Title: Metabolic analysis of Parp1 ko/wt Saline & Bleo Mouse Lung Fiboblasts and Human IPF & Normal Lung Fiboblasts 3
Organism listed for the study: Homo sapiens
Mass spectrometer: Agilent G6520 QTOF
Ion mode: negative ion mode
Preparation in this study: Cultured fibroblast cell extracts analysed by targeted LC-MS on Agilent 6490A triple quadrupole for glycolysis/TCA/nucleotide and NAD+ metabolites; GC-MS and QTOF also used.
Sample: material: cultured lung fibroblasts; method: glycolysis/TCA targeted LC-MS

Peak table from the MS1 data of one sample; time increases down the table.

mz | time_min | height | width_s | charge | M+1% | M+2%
154.059 | 3.10 | 5.8e2 | 15 | - | - | -
586.492 | 3.11 | 1.1e3 | 15 | 1 | 36 | -
491.146 | 3.11 | 7.4e2 | 16 | - | - | -
130.085 | 3.11 | 7.2e2 | 8 | - | - | -
125.027 | 3.11 | 6.3e2 | 8 | - | - | -
239.073 | 3.13 | 1.3e3 | 26 | - | - | -
176.991 | 3.13 | 8.7e2 | 26 | - | - | -
265.091 | 3.13 | 8.3e2 | 18 | - | - | -
763.529 | 3.13 | 5.9e2 | 11 | - | - | -
371.104 | 3.15 | 9.2e2 | 22 | - | - | -
492.349 | 3.15 | 7.6e2 | 10 | 1 | 44 | -
709.933 | 3.15 | 6.9e2 | 8 | - | - | -
211.071 | 3.15 | 6.8e2 | 12 | - | - | -
115.039 | 3.15 | 5.9e2 | 12 | - | - | -
586.499 | 3.16 | 7.4e2 | 7 | - | - | -
374.133 | 3.16 | 6.5e2 | 12 | - | - | -
280.041 | 3.18 | 1.4e3 | 40 | - | - | -
470.327 | 3.18 | 6.0e2 | 14 | - | - | -
257.076 | 3.20 | 1.1e3 | 8 | - | - | -
265.006 | 3.20 | 5.6e2 | 25 | - | - | -
867.997 | 3.21 | 6.5e2 | 17 | - | - | -
866.006 | 3.21 | 5.7e2 | 20 | - | - | -
792.530 | 3.23 | 1.2e3 | 14 | - | - | -
219.041 | 3.23 | 1.1e3 | 40 | - | - | -
596.331 | 3.23 | 7.9e2 | 14 | - | - | -
149.044 | 3.23 | 7.3e2 | 20 | - | - | -
492.340 | 3.23 | 7.0e2 | 14 | - | - | -
441.167 | 3.23 | 6.2e2 | 13 | - | - | -
816.506 | 3.25 | 9.7e2 | 11 | - | - | -
242.175 | 3.25 | 9.2e2 | 13 | - | - | -
200.058 | 3.25 | 6.6e2 | 6 | - | - | -
698.620 | 3.25 | 6.5e2 | 40 | - | - | -
858.975 | 3.26 | 6.0e2 | 38 | - | - | -
265.145 | 3.26 | 6.0e2 | 23 | - | - | -
327.109 | 3.28 | 1.4e3 | 17 | - | - | -
208.070 | 3.28 | 1.4e3 | 43 | - | - | -
355.097 | 3.28 | 1.3e3 | 6 | - | - | -
847.545 | 3.28 | 1.3e3 | 14 | 1 | 39 | -
528.306 | 3.28 | 1.2e3 | 16 | - | - | -
805.499 | 3.28 | 7.2e2 | 14 | 1 | 67 | 77
431.128 | 3.30 | 6.1e2 | 7 | - | - | -
142.018 | 3.31 | 7.6e2 | 6 | - | - | -
201.038 | 3.31 | 6.0e2 | 24 | - | - | -
526.291 | 3.33 | 1.3e3 | 16 | 1 | 44 | -
752.551 | 3.33 | 7.0e2 | 9 | - | - | -
174.990 | 3.35 | 8.5e2 | 16 | - | - | -
152.929 | 3.36 | 8.2e2 | 8 | - | - | -
340.994 | 3.36 | 6.5e2 | 24 | - | - | -
151.057 | 3.38 | 1.5e3 | 12 | - | - | -
131.034 | 3.38 | 7.9e2 | 6 | - | - | -
482.314 | 3.38 | 5.6e2 | 15 | - | - | -
355.091 | 3.40 | 6.2e2 | 24 | - | - | -
388.825 | 3.40 | 6.2e2 | 44 | - | - | -
269.244 | 3.41 | 8.1e2 | 12 | - | - | -
199.171 | 3.41 | 6.2e2 | 19 | - | - | -
125.024 | 3.41 | 6.0e2 | 11 | - | - | -
395.244 | 3.43 | 1.2e3 | 21 | - | - | -
298.995 | 3.43 | 7.1e2 | 10 | - | - | -
345.013 | 3.43 | 5.7e2 | 36 | - | - | -
351.220 | 3.45 | 1.4e3 | 20 | - | - | -
1034.988 | 3.45 | 6.4e2 | 76 | - | - | -
1005.009 | 3.45 | 5.8e2 | 85 | - | - | -
792.538 | 3.46 | 7.1e2 | 9 | - | - | -
325.083 | 3.46 | 6.1e2 | 15 | - | - | -
1080.010 | 3.46 | 5.8e2 | 35 | - | - | -
211.069 | 3.46 | 5.7e2 | 9 | - | - | -
192.959 | 3.46 | 5.7e2 | 11 | - | - | -
422.409 | 3.46 | 5.6e2 | 9 | - | - | -
476.277 | 3.48 | 1.2e3 | 17 | - | - | -
770.509 | 3.50 | 1.1e3 | 28 | - | - | -
367.216 | 3.50 | 8.7e2 | 23 | - | - | -
208.072 | 3.51 | 1.2e3 | 11 | - | - | -
994.029 | 3.51 | 7.3e2 | 54 | - | - | -
498.258 | 3.51 | 6.8e2 | 16 | - | - | -
752.538 | 3.51 | 5.7e2 | 16 | - | - | -
469.944 | 3.53 | 6.3e2 | 21 | - | - | -
209.064 | 3.53 | 5.9e2 | 8 | - | - | -
450.261 | 3.55 | 9.9e2 | 10 | - | - | -
435.207 | 3.55 | 9.3e2 | 18 | - | - | -
347.009 | 3.55 | 8.4e2 | 32 | - | - | -
199.166 | 3.55 | 6.4e2 | 7 | - | - | -
493.323 | 3.55 | 5.6e2 | 15 | - | - | -
818.527 | 3.55 | 5.6e2 | 6 | - | - | -
743.498 | 3.56 | 8.4e2 | 14 | - | - | -
329.088 | 3.56 | 7.4e2 | 18 | - | - | -
1010.021 | 3.56 | 6.1e2 | 66 | - | - | -
295.179 | 3.58 | 8.0e2 | 14 | - | - | -
479.298 | 3.60 | 9.4e2 | 4 | - | - | -
271.086 | 3.60 | 8.1e2 | 5 | - | - | -
831.489 | 3.60 | 7.5e2 | 25 | - | - | -
209.071 | 3.60 | 6.4e2 | 10 | - | - | -
187.095 | 3.60 | 5.9e2 | 18 | - | - | -
353.202 | 3.61 | 1.4e3 | 25 | - | - | -
279.229 | 3.61 | 1.1e3 | 19 | - | - | -
365.139 | 3.61 | 6.1e2 | 16 | - | - | -
257.074 | 3.61 | 5.8e2 | 10 | - | - | -
323.190 | 3.63 | 1.5e3 | 13 | - | - | -
435.199 | 3.63 | 9.6e2 | 11 | - | - | -
417.211 | 3.63 | 7.1e2 | 21 | - | - | -
151.055 | 3.65 | 1.4e3 | 28 | - | - | -
357.928 | 3.65 | 9.4e2 | 14 | - | - | -
363.220 | 3.65 | 6.6e2 | 13 | - | - | -
785.969 | 3.65 | 5.6e2 | 13 | - | - | -
208.070 | 3.66 | 7.5e2 | 10 | - | - | -
395.386 | 3.66 | 7.5e2 | 18 | - | - | -
174.990 | 3.66 | 6.2e2 | 10 | - | - | -
828.980 | 3.66 | 5.7e2 | 7 | - | - | -
1036.073 | 3.66 | 5.7e2 | 31 | - | - | -
717.490 | 3.66 | 5.6e2 | 25 | - | - | -
1006.968 | 3.66 | 5.6e2 | 5 | - | - | -
223.020 | 3.68 | 8.8e2 | 26 | - | - | -
763.541 | 3.68 | 6.3e2 | 33 | - | - | -
760.522 | 3.70 | 1.3e3 | 31 | - | - | -
397.229 | 3.70 | 6.2e2 | 9 | - | - | -
969.010 | 3.70 | 5.6e2 | 6 | - | - | -
349.206 | 3.71 | 1.6e3 | 18 | - | - | -
267.232 | 3.71 | 6.8e2 | 10 | - | - | -
225.081 | 3.71 | 6.1e2 | 9 | - | - | -
154.947 | 3.71 | 6.0e2 | 6 | - | - | -
176.046 | 3.73 | 1.1e3 | 6 | - | - | -
177.039 | 3.73 | 7.0e2 | 11 | - | - | -
381.371 | 3.75 | 1.6e3 | 23 | - | - | -
417.207 | 3.75 | 8.1e2 | 12 | - | - | -
335.203 | 3.75 | 7.9e2 | 13 | - | - | -
95.013 | 3.76 | 1.0e3 | 74 | - | - | -
321.202 | 3.76 | 8.1e2 | 4 | - | - | -
805.478 | 3.76 | 6.9e2 | 35 | - | - | -
709.941 | 3.76 | 6.6e2 | 43 | - | - | -
208.072 | 3.80 | 1.1e3 | 23 | - | - | -
219.039 | 3.80 | 1.1e3 | 21 | - | - | -
280.166 | 3.80 | 1.1e3 | 14 | - | - | -
242.176 | 3.80 | 8.8e2 | 62 | - | - | -
743.506 | 3.80 | 7.4e2 | 21 | - | - | -
479.304 | 3.80 | 6.8e2 | 5 | - | - | -
763.529 | 3.80 | 6.5e2 | 12 | - | - | -
792.548 | 3.81 | 6.4e2 | 37 | - | - | -
281.158 | 3.81 | 6.2e2 | 10 | - | - | -
569.250 | 3.81 | 6.1e2 | 12 | - | - | -
382.375 | 3.81 | 6.0e2 | 17 | - | - | -
341.266 | 3.81 | 5.7e2 | 8 | - | - | -
149.046 | 3.83 | 8.1e2 | 11 | - | - | -
183.008 | 3.85 | 1.3e3 | 32 | - | - | -
253.215 | 3.85 | 1.1e3 | 11 | - | - | -
437.221 | 3.85 | 1.1e3 | 16 | - | - | -
299.002 | 3.85 | 9.5e2 | 17 | - | - | -
366.343 | 3.85 | 9.2e2 | 9 | - | - | -
321.209 | 3.85 | 8.1e2 | 12 | - | - | -
92.928 | 3.85 | 6.7e2 | 27 | - | - | -
351.220 | 3.85 | 6.4e2 | 12 | - | - | -
387.013 | 3.85 | 6.0e2 | 19 | - | - | -
368.360 | 3.86 | 9.7e2 | 21 | - | - | -
251.135 | 3.86 | 8.8e2 | 16 | - | - | -
716.522 | 3.88 | 6.7e2 | 29 | - | - | -
385.309 | 3.88 | 6.5e2 | 21 | - | - | -
158.081 | 3.88 | 6.1e2 | 22 | - | - | -
1034.994 | 3.88 | 5.7e2 | 21 | - | - | -
467.301 | 3.90 | 1.6e3 | 23 | - | - | -
353.339 | 3.90 | 8.4e2 | 28 | - | - | -
363.325 | 3.90 | 7.8e2 | 23 | - | - | -
794.544 | 3.90 | 7.7e2 | 28 | - | - | -
302.063 | 3.90 | 6.9e2 | 7 | - | - | -
237.117 | 3.93 | 1.5e3 | 18 | - | - | -
744.548 | 3.93 | 1.0e3 | 38 | - | - | -
480.304 | 3.93 | 9.5e2 | 5 | 1 | 48 | -
390.265 | 3.93 | 6.7e2 | 14 | - | - | -
177.042 | 3.93 | 5.7e2 | 8 | - | - | -
199.168 | 3.96 | 8.6e2 | 43 | - | - | -
377.085 | 3.96 | 8.6e2 | 22 | - | - | -
366.114 | 3.96 | 7.2e2 | 11 | - | - | -
387.323 | 3.96 | 7.0e2 | 8 | - | - | -
129.090 | 3.98 | 8.9e2 | 19 | - | - | -
764.532 | 3.98 | 6.9e2 | 22 | - | - | -
351.213 | 3.98 | 6.5e2 | 9 | - | - | -
253.219 | 4.00 | 1.3e3 | 5 | - | - | -
116.973 | 4.00 | 9.8e2 | 7 | - | - | -
176.989 | 4.00 | 8.8e2 | 18 | - | - | -
223.018 | 4.00 | 8.8e2 | 24 | - | - | -
437.239 | 4.00 | 8.2e2 | 6 | - | - | -
152.932 | 4.00 | 7.2e2 | 19 | - | - | -
356.170 | 4.00 | 6.8e2 | 14 | - | - | -
387.023 | 4.00 | 6.3e2 | 5 | - | - | -
342.157 | 4.01 | 9.2e2 | 26 | - | - | -
969.006 | 4.01 | 6.3e2 | 16 | - | - | -
325.308 | 4.03 | 1.4e3 | 29 | - | - | -
307.163 | 4.03 | 9.4e2 | 9 | - | - | -
467.306 | 4.03 | 9.4e2 | 11 | - | - | -
253.215 | 4.03 | 9.4e2 | 10 | - | - | -
281.038 | 4.03 | 9.1e2 | 16 | - | - | -
180.060 | 4.05 | 1.5e3 | 29 | - | - | -
369.119 | 4.05 | 1.4e3 | 28 | - | - | -
365.137 | 4.05 | 6.2e2 | 13 | - | - | -
377.086 | 4.06 | 8.4e2 | 20 | - | - | -
283.161 | 4.06 | 8.2e2 | 11 | - | - | -
737.539 | 4.06 | 6.0e2 | 11 | - | - | -
275.168 | 4.08 | 1.6e3 | 18 | - | - | -
368.113 | 4.08 | 1.1e3 | 16 | - | - | -
768.538 | 4.08 | 6.3e2 | 17 | - | - | -
265.005 | 4.08 | 5.8e2 | 8 | - | - | -
271.085 | 4.08 | 5.6e2 | 21 | - | - | -
212.091 | 4.10 | 1.6e3 | 7 | - | - | -
366.108 | 4.10 | 1.2e3 | 21 | - | - | -
251.132 | 4.10 | 8.1e2 | 9 | - | - | -
764.527 | 4.10 | 6.7e2 | 12 | 1 | 63 | -
388.253 | 4.10 | 6.4e2 | 21 | - | - | -
138.020 | 4.11 | 6.1e2 | 12 | - | - | -
337.309 | 4.13 | 1.1e3 | 22 | - | - | -
357.933 | 4.13 | 9.3e2 | 9 | - | - | -
299.001 | 4.13 | 9.0e2 | 54 | - | - | -
380.253 | 4.13 | 8.4e2 | 14 | - | - | -
223.023 | 4.13 | 7.1e2 | 16 | - | - | -
219.040 | 4.15 | 1.4e3 | 28 | - | - | -
299.151 | 4.15 | 1.1e3 | 16 | - | - | -
281.035 | 4.15 | 7.9e2 | 12 | - | - | -
188.045 | 4.16 | 1.1e3 | 40 | - | - | -
283.155 | 4.16 | 1.0e3 | 6 | - | - | -
326.110 | 4.16 | 6.4e2 | 18 | - | - | -
312.299 | 4.18 | 1.2e3 | 25 | - | - | -
367.229 | 4.18 | 1.0e3 | 25 | - | - | -
309.160 | 4.18 | 6.5e2 | 10 | - | - | -
217.162 | 4.18 | 6.5e2 | 12 | - | - | -
149.044 | 4.20 | 1.0e3 | 52 | - | - | -
465.315 | 4.20 | 8.4e2 | 6 | - | - | -
299.139 | 4.20 | 6.5e2 | 9 | - | - | -
356.264 | 4.21 | 1.3e3 | 25 | - | - | -
347.008 | 4.21 | 9.8e2 | 22 | - | - | -
356.176 | 4.21 | 8.9e2 | 23 | - | - | -
327.395 | 4.21 | 6.8e2 | 13 | - | - | -
116.073 | 4.21 | 6.8e2 | 16 | - | - | -
819.514 | 4.21 | 6.0e2 | 9 | - | - | -
235.181 | 4.23 | 8.4e2 | 14 | - | - | -
819.523 | 4.23 | 7.2e2 | 9 | - | - | -
125.024 | 4.23 | 6.2e2 | 23 | - | - | -
509.318 | 4.25 | 1.2e3 | 6 | - | - | -
722.502 | 4.25 | 6.9e2 | 8 | - | - | -
305.020 | 4.26 | 1.1e3 | 14 | - | - | -
313.169 | 4.26 | 7.9e2 | 10 | - | - | -
1031.019 | 4.26 | 7.2e2 | 11 | - | - | -
796.027 | 4.28 | 7.9e2 | 7 | - | - | -
326.185 | 4.28 | 6.2e2 | 25 | - | - | -
223.019 | 4.28 | 6.0e2 | 10 | - | - | -
1040.326 | 4.28 | 6.0e2 | 7 | - | - | -
509.313 | 4.30 | 1.4e3 | 21 | 1 | 35 | -
485.310 | 4.30 | 9.0e2 | 21 | - | - | -
183.002 | 4.30 | 9.0e2 | 15 | - | - | -
337.198 | 4.30 | 8.4e2 | 6 | - | - | -
366.222 | 4.30 | 6.9e2 | 19 | - | - | -
367.351 | 4.30 | 6.6e2 | 4 | - | - | -
858.977 | 4.30 | 6.5e2 | 20 | - | - | -
129.091 | 4.31 | 1.1e3 | 76 | - | - | -
286.271 | 4.31 | 6.6e2 | 19 | - | - | -
295.263 | 4.33 | 1.4e3 | 27 | - | - | -
107.034 | 4.33 | 1.0e3 | 20 | - | - | -
209.079 | 4.33 | 8.2e2 | 36 | - | - | -
171.101 | 4.35 | 1.2e3 | 57 | - | - | -
907.532 | 4.35 | 8.9e2 | 34 | 1 | 66 | -
187.094 | 4.35 | 6.9e2 | 8 | - | - | -
249.151 | 4.36 | 1.0e3 | 11 | - | - | -
381.240 | 4.36 | 7.8e2 | 24 | - | - | -
380.251 | 4.36 | 6.9e2 | 21 | - | - | -
277.149 | 4.36 | 6.2e2 | 7 | - | - | -
299.256 | 4.38 | 1.2e3 | 31 | - | - | -
508.299 | 4.38 | 1.0e3 | 33 | - | - | -
999.012 | 4.38 | 7.3e2 | 21 | - | - | -
1176.235 | 4.40 | 1.4e3 | 38 | 1 | 44 | -
342.160 | 4.40 | 1.2e3 | 19 | - | - | -
481.963 | 4.40 | 8.7e2 | 23 | - | - | -
968.996 | 4.40 | 8.7e2 | 32 | - | - | -
884.005 | 4.40 | 8.5e2 | 66 | - | - | -
828.988 | 4.40 | 8.3e2 | 30 | - | - | -
357.930 | 4.40 | 8.3e2 | 41 | - | - | -
364.209 | 4.40 | 7.8e2 | 18 | - | - | -
840.007 | 4.40 | 6.2e2 | 23 | - | - | -
317.225 | 4.41 | 1.0e3 | 15 | - | - | -
459.295 | 4.41 | 9.0e2 | 28 | 1 | 33 | -
377.083 | 4.41 | 8.4e2 | 8 | - | - | -
90.027 | 4.41 | 8.0e2 | 77 | - | - | -
869.528 | 4.41 | 7.8e2 | 36 | - | - | -
945.508 | 4.41 | 7.0e2 | 21 | - | - | -
897.553 | 4.41 | 6.9e2 | 31 | - | - | -
881.515 | 4.43 | 1.6e3 | 33 | - | - | -
284.419 | 4.43 | 9.9e2 | 13 | - | - | -
177.039 | 4.43 | 8.9e2 | 37 | - | - | -
242.177 | 4.43 | 6.5e2 | 17 | - | - | -
337.193 | 4.45 | 1.1e3 | 8 | - | - | -
340.210 | 4.45 | 8.7e2 | 22 | - | - | -
296.263 | 4.46 | 6.6e2 | 15 | - | - | -
899.561 | 4.46 | 6.5e2 | 39 | - | - | -
279.382 | 4.46 | 5.8e2 | 19 | - | - | -
317.223 | 4.48 | 1.3e3 | 19 | - | - | -
244.066 | 4.48 | 8.8e2 | 13 | - | - | -
462.312 | 4.48 | 8.1e2 | 24 | - | - | -
959.479 | 4.48 | 7.2e2 | 40 | - | - | -
201.029 | 4.48 | 6.5e2 | 5 | - | - | -
913.578 | 4.50 | 1.6e3 | 41 | - | - | -
341.211 | 4.50 | 1.3e3 | 19 | - | - | -
114.027 | 4.50 | 7.8e2 | 26 | - | - | -
291.214 | 4.50 | 5.7e2 | 8 | - | - | -
481.287 | 4.51 | 1.3e3 | 15 | - | - | -
484.297 | 4.51 | 1.2e3 | 27 | - | - | -
321.224 | 4.51 | 1.1e3 | 12 | - | - | -
882.520 | 4.51 | 1.1e3 | 33 | - | - | -
166.050 | 4.51 | 8.8e2 | 19 | - | - | -
365.138 | 4.51 | 8.2e2 | 21 | - | - | -
305.016 | 4.53 | 1.3e3 | 13 | - | - | -
176.989 | 4.53 | 1.0e3 | 9 | - | - | -
1051.085 | 4.53 | 7.6e2 | 24 | - | - | -
835.535 | 4.53 | 6.7e2 | 10 | - | - | -
225.082 | 4.53 | 6.2e2 | 8 | - | - | -
115.039 | 4.53 | 6.0e2 | 35 | - | - | -
873.543 | 4.55 | 1.2e3 | 31 | - | - | -
183.005 | 4.55 | 1.1e3 | 10 | - | - | -
347.010 | 4.55 | 9.7e2 | 26 | - | - | -
187.099 | 4.55 | 8.2e2 | 20 | - | - | -
188.045 | 4.56 | 1.0e3 | 19 | - | - | -
192.958 | 4.56 | 6.0e2 | 8 | - | - | -
855.505 | 4.56 | 6.0e2 | 29 | 1 | 77 | -
377.239 | 4.58 | 8.9e2 | 22 | - | - | -
230.995 | 4.58 | 7.7e2 | 34 | - | - | -
914.581 | 4.58 | 7.5e2 | 49 | - | - | -
152.933 | 4.58 | 6.3e2 | 5 | - | - | -
709.939 | 4.58 | 6.1e2 | 53 | - | - | -
293.242 | 4.58 | 5.9e2 | 6 | - | - | -
377.234 | 4.60 | 7.9e2 | 12 | - | - | -
433.288 | 4.60 | 6.3e2 | 9 | - | - | -
984.990 | 4.60 | 6.1e2 | 22 | - | - | -
278.220 | 4.61 | 1.1e3 | 21 | - | - | -
149.043 | 4.61 | 8.3e2 | 23 | - | - | -
340.212 | 4.61 | 7.2e2 | 10 | - | - | -
352.224 | 4.61 | 6.3e2 | 30 | - | - | -
481.279 | 4.63 | 1.3e3 | 12 | - | - | -
235.183 | 4.63 | 1.1e3 | 9 | - | - | -
256.377 | 4.63 | 6.5e2 | 13 | - | - | -
337.200 | 4.65 | 1.3e3 | 13 | - | - | -
291.221 | 4.65 | 8.5e2 | 4 | - | - | -
268.233 | 4.66 | 1.2e3 | 21 | - | - | -
125.021 | 4.66 | 6.7e2 | 13 | - | - | -
340.992 | 4.66 | 6.2e2 | 55 | - | - | -
212.089 | 4.68 | 1.5e3 | 92 | - | - | -
241.073 | 4.68 | 1.1e3 | 27 | - | - | -
283.165 | 4.68 | 9.2e2 | 7 | - | - | -
298.247 | 4.68 | 7.1e2 | 30 | - | - | -
469.942 | 4.68 | 6.6e2 | 13 | - | - | -
152.929 | 4.68 | 6.4e2 | 7 | - | - | -
835.529 | 4.70 | 1.1e3 | 45 | - | - | -
1062.018 | 4.70 | 9.7e2 | 50 | - | - | -
380.989 | 4.70 | 6.0e2 | 9 | - | - | -
299.249 | 4.71 | 8.4e2 | 9 | - | - | -
855.495 | 4.71 | 6.5e2 | 15 | - | - | -
860.535 | 4.73 | 1.5e3 | 42 | - | - | -
153.033 | 4.73 | 9.8e2 | 20 | - | - | -
968.993 | 4.73 | 7.4e2 | 35 | - | - | -
1006.973 | 4.73 | 6.8e2 | 11 | - | - | -
208.070 | 4.75 | 1.4e3 | 79 | - | - | -
367.105 | 4.75 | 8.3e2 | 27 | - | - | -
123.047 | 4.75 | 7.4e2 | 11 | - | - | -
154.947 | 4.75 | 7.2e2 | 16 | - | - | -
211.064 | 4.75 | 5.7e2 | 12 | - | - | -
171.101 | 4.76 | 1.2e3 | 50 | - | - | -
275.199 | 4.76 | 8.4e2 | 17 | - | - | -
226.073 | 4.76 | 7.9e2 | 28 | - | - | -
209.068 | 4.76 | 5.9e2 | 14 | - | - | -
862.551 | 4.78 | 1.3e3 | 47 | - | - | -
342.160 | 4.78 | 1.2e3 | 15 | - | - | -
223.021 | 4.78 | 1.1e3 | 45 | - | - | -
356.173 | 4.78 | 9.6e2 | 37 | - | - | -
230.992 | 4.78 | 8.3e2 | 14 | - | - | -
943.506 | 4.78 | 8.2e2 | 64 | - | - | -
834.522 | 4.78 | 7.4e2 | 31 | - | - | -
836.531 | 4.78 | 7.2e2 | 30 | - | - | -
243.198 | 4.78 | 6.6e2 | 7 | - | - | -
293.187 | 4.80 | 1.3e3 | 29 | - | - | -
150.934 | 4.80 | 8.6e2 | 39 | - | - | -
256.381 | 4.80 | 6.9e2 | 16 | - | - | -
593.975 | 4.81 | 8.2e2 | 43 | - | - | -
239.201 | 4.81 | 7.3e2 | 16 | - | - | -
138.055 | 4.81 | 6.0e2 | 25 | - | - | -
935.962 | 4.83 | 1.1e3 | 5 | - | - | -
1008.000 | 4.83 | 1.1e3 | 68 | - | - | -
835.536 | 4.83 | 9.0e2 | 16 | - | - | -
151.052 | 4.83 | 8.8e2 | 28 | - | - | -
195.136 | 4.83 | 7.9e2 | 9 | - | - | -
510.294 | 4.83 | 6.3e2 | 8 | - | - | -
868.002 | 4.83 | 6.2e2 | 5 | - | - | -
298.997 | 4.83 | 5.9e2 | 10 | - | - | -
1010.022 | 4.83 | 5.8e2 | 27 | - | - | -
312.159 | 4.85 | 8.4e2 | 23 | - | - | -
533.289 | 4.85 | 7.3e2 | 12 | - | - | -
177.041 | 4.85 | 6.0e2 | 7 | - | - | -
242.080 | 4.85 | 5.9e2 | 20 | - | - | -
249.034 | 4.86 | 1.3e3 | 14 | - | - | -
239.126 | 4.86 | 1.2e3 | 15 | - | - | -
325.178 | 4.86 | 7.3e2 | 7 | - | - | -
969.002 | 4.86 | 6.1e2 | 7 | - | - | -
219.036 | 4.86 | 5.8e2 | 12 | - | - | -
833.516 | 4.88 | 1.3e3 | 45 | - | - | -
146.081 | 4.88 | 8.5e2 | 14 | - | - | -
342.155 | 4.90 | 1.3e3 | 21 | - | - | -
172.958 | 4.91 | 1.0e3 | 12 | - | - | -
225.181 | 4.91 | 6.9e2 | 8 | - | - | -
131.031 | 4.91 | 5.7e2 | 11 | - | - | -
